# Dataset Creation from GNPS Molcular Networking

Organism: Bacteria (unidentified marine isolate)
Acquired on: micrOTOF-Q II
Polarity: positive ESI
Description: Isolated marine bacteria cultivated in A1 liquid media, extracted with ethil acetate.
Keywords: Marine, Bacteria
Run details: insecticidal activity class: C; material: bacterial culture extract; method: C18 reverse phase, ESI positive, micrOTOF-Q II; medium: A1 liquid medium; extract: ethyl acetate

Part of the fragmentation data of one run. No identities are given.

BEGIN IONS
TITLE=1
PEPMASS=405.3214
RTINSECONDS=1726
103.034 176
105.064 218
122.105 214
270.042 289
295.240 210
300.262 173
305.262 173
344.156 180
362.265 218
368.290 192
371.294 319
386.130 176
403.314 619
405.319 999
END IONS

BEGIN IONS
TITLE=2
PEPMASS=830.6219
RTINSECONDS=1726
361.293 99
390.324 77
411.363 83
423.308 170
437.503 91
441.320 92
460.229 86
465.340 92
475.339 97
550.467 82
813.581 127
814.600 181
815.585 82
830.619 999
END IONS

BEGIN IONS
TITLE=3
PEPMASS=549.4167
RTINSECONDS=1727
117.092 999
262.194 159
291.221 443
298.348 292
309.224 206
349.262 443
353.263 438
407.306 579
483.350 186
505.318 161
514.434 189
530.350 161
546.470 231
547.379 428
END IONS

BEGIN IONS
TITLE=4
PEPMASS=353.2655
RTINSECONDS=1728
109.014 78
133.096 71
151.098 59
299.266 78
301.279 62
303.185 59
317.278 108
319.297 105
321.336 62
322.227 65
329.300 110
335.379 57
351.191 114
353.260 999
END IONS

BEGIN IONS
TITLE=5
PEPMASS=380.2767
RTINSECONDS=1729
105.035 68
109.098 103
122.064 115
229.221 34
255.228 882
256.233 248
257.236 72
329.331 48
337.265 34
363.305 92
364.357 186
365.393 45
378.288 33
380.278 999
END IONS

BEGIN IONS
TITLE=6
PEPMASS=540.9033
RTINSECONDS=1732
117.087 102
273.240 186
292.057 237
298.349 69
310.081 59
331.280 131
332.281 50
426.110 71
438.223 52
523.407 102
524.403 84
538.389 141
538.589 999
539.391 143
END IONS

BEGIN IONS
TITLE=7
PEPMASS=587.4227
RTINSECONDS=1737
133.084 619
285.279 707
287.239 260
291.226 999
305.248 380
311.191 857
329.306 468
331.263 672
349.272 251
353.210 479
427.299 322
437.326 361
571.408 948
572.437 348
END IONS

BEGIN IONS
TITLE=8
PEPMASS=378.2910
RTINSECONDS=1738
94.058 190
100.104 114
104.046 240
105.036 285
106.039 93
122.059 999
123.059 108
136.070 195
137.076 95
177.065 104
232.065 94
250.111 79
251.092 93
376.295 131
END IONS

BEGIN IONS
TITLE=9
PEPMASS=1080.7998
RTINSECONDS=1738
115.091 17
117.094 140
338.268 15
349.246 22
423.309 17
434.252 21
463.357 15
567.921 18
624.403 15
691.393 15
694.404 15
1063.772 24
1065.763 19
1080.796 999
END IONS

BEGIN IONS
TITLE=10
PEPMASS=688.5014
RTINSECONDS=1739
105.071 431
117.086 838
291.211 843
297.182 327
305.246 327
307.238 407
329.181 469
349.253 961
415.295 999
416.312 544
441.304 379
465.334 951
685.501 365
686.520 469
END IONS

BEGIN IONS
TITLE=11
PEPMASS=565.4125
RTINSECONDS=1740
282.287 513
283.171 613
285.286 535
296.295 628
298.347 991
310.312 999
312.338 838
329.301 561
330.310 505
377.209 580
397.235 707
562.569 625
563.352 498
563.555 954
END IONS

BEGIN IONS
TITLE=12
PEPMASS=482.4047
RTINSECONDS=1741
107.083 107
109.101 85
133.084 110
283.172 641
315.293 64
400.270 69
421.355 68
427.380 101
447.308 77
465.377 999
466.384 165
479.346 91
480.338 120
480.521 74
END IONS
